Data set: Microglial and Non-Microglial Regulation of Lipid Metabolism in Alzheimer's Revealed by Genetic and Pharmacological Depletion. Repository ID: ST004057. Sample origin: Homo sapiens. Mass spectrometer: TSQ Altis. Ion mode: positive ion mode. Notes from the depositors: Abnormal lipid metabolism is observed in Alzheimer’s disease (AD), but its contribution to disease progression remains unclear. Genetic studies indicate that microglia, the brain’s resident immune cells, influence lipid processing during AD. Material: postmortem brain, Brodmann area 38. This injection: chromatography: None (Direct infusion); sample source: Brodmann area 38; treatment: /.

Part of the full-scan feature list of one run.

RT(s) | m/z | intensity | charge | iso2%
394 | 779.9 | 4.8e5 | - | -
394 | 731.4 | 4.6e5 | - | -
394 | 852.1 | 4.2e5 | - | -
394 | 714.0 | 3.4e5 | - | -
395 | 978.6 | 4.8e5 | - | -
395 | 830.8 | 3.8e5 | - | -
395 | 605.0 | 3.8e5 | - | -
395 | 980.2 | 2.9e5 | - | -
395 | 897.1 | 2.7e5 | - | -
396 | 868.3 | 4.6e5 | - | -
396 | 726.9 | 3.3e5 | - | -
397 | 665.0 | 4.1e5 | - | -
397 | 826.4 | 3.4e5 | - | -
397 | 601.0 | 3.4e5 | - | -
397 | 690.7 | 2.8e5 | - | -
397 | 862.4 | 2.7e5 | - | -
398 | 827.7 | 7.6e5 | - | -
398 | 903.6 | 3.0e5 | - | -
398 | 618.9 | 2.9e5 | - | -
398 | 643.4 | 2.8e5 | - | -
398 | 611.5 | 3.6e5 | - | -
398 | 730.0 | 3.2e5 | - | -
399 | 686.4 | 3.5e5 | - | -
399 | 614.8 | 3.2e5 | - | -
399 | 687.1 | 3.1e5 | - | -
400 | 809.0 | 5.5e5 | - | -
400 | 659.7 | 3.1e5 | - | -
400 | 876.2 | 2.7e5 | - | -
401 | 724.3 | 5.7e5 | - | -
401 | 989.3 | 3.8e5 | - | -
401 | 910.8 | 2.8e5 | - | -
401 | 707.1 | 2.7e5 | - | -
401 | 881.5 | 2.7e5 | - | -
402 | 688.6 | 3.6e5 | - | -
402 | 934.9 | 3.4e5 | - | -
402 | 835.8 | 3.3e5 | - | -
402 | 997.6 | 3.2e5 | - | -
402 | 638.2 | 2.8e5 | - | -
402 | 877.9 | 2.7e5 | - | -
402 | 711.0 | 5.3e5 | - | -
